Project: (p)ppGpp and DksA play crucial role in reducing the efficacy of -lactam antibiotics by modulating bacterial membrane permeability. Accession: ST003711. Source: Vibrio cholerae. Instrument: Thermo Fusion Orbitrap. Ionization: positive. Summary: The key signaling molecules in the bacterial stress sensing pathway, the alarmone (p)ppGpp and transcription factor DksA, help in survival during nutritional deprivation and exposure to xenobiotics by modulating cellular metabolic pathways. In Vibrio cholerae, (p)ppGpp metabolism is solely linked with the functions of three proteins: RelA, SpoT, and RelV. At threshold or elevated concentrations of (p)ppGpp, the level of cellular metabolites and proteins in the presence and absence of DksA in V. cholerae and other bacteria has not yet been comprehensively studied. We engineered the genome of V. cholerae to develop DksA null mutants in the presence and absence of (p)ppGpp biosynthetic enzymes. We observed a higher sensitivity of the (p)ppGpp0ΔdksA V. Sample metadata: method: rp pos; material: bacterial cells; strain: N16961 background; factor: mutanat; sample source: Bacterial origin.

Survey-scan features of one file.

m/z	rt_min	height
377.7384	11.78	3.0e4
408.3685	11.78	2.7e4
603.5349	11.78	2.4e4
633.4548	11.78	2.3e4
672.5258	11.78	2.0e4
775.5487	11.78	1.9e4
677.4811	11.78	1.6e4
567.4468	11.78	1.5e4
779.4383	11.78	1.4e4
391.7541	11.78	1.3e4
495.4407	11.78	1.3e4
846.5260	11.78	1.2e4
336.6993	11.78	8.9e3
163.0390	11.78	8.5e3
494.3194	11.78	8.2e3
552.4962	11.78	7.7e3
370.7574	11.78	7.6e3
656.4266	11.78	7.2e3
407.3327	11.78	7.1e3
805.4536	11.81	3.3e4
693.4699	11.81	3.2e4
422.2042	11.81	2.7e4
479.3943	11.81	2.7e4
391.3418	11.81	2.5e4
435.3681	11.81	2.5e4
523.4207	11.81	2.4e4
369.2975	11.81	2.0e4
578.5228	11.81	1.8e4
731.4167	11.81	1.8e4
791.4811	11.81	1.7e4
775.4213	11.81	1.7e4
130.9650	11.81	1.6e4
103.0067	11.81	1.2e4
143.9969	11.81	1.2e4
379.2819	11.81	1.0e4
233.0768	11.81	9.6e3
499.2749	11.81	8.0e3
902.5160	11.81	6.9e3
168.9803	11.84	1.9e4
607.4700	11.84	1.5e4
872.5414	11.84	1.3e4
827.4357	11.84	1.3e4
138.9894	11.84	1.2e4
678.4703	11.84	1.2e4
429.1983	11.84	1.1e4
787.4810	11.84	1.0e4
414.2154	11.84	8.1e3
791.4495	11.84	6.7e3
415.1826	11.87	1.6e4
136.0044	11.87	1.5e4
105.0398	11.87	1.4e4
135.9999	11.87	1.2e4
371.1628	11.87	1.1e4
335.1652	11.87	1.1e4
783.4149	11.87	8.0e3
134.0354	11.90	2.8e4
177.0070	11.90	2.6e4
153.0071	11.90	1.6e4
442.3011	11.90	1.2e4
844.4263	11.90	1.1e4
739.4495	11.90	1.0e4
351.7229	11.90	9.5e3
763.4480	11.90	9.1e3
817.4068	11.90	8.9e3
401.1669	11.90	8.9e3
850.4426	11.90	8.0e3
199.0941	11.90	7.6e3
202.0331	11.90	7.2e3
70.9806	11.93	2.6e4
393.2975	11.93	2.5e4
194.9998	11.93	1.0e4
236.9151	11.93	7.0e3
255.0588	11.96	2.9e4
125.9863	11.96	2.7e4
71.9520	11.96	1.3e4
357.1472	11.96	1.3e4
120.0198	11.96	1.2e4
118.9820	11.96	9.9e3
88.9527	11.96	9.8e3
121.9887	11.96	9.6e3
524.3713	11.96	8.8e3
181.0020	11.96	8.8e3
154.9647	11.96	7.3e3
161.0937	11.99	2.7e4
376.2596	11.99	2.6e4
180.9842	11.99	1.7e4
167.0227	11.99	1.6e4
134.9587	11.99	1.6e4
103.0068	11.99	1.6e4
277.0959	11.99	1.4e4
153.0051	11.99	1.3e4
166.0023	11.99	1.2e4
393.2861	11.99	1.2e4
656.3246	11.99	1.2e4
219.0540	11.99	1.0e4
217.0384	11.99	9.8e3
318.1589	11.99	9.5e3
185.0807	11.99	8.1e3
263.9340	11.99	8.0e3
371.1742	11.99	6.8e3
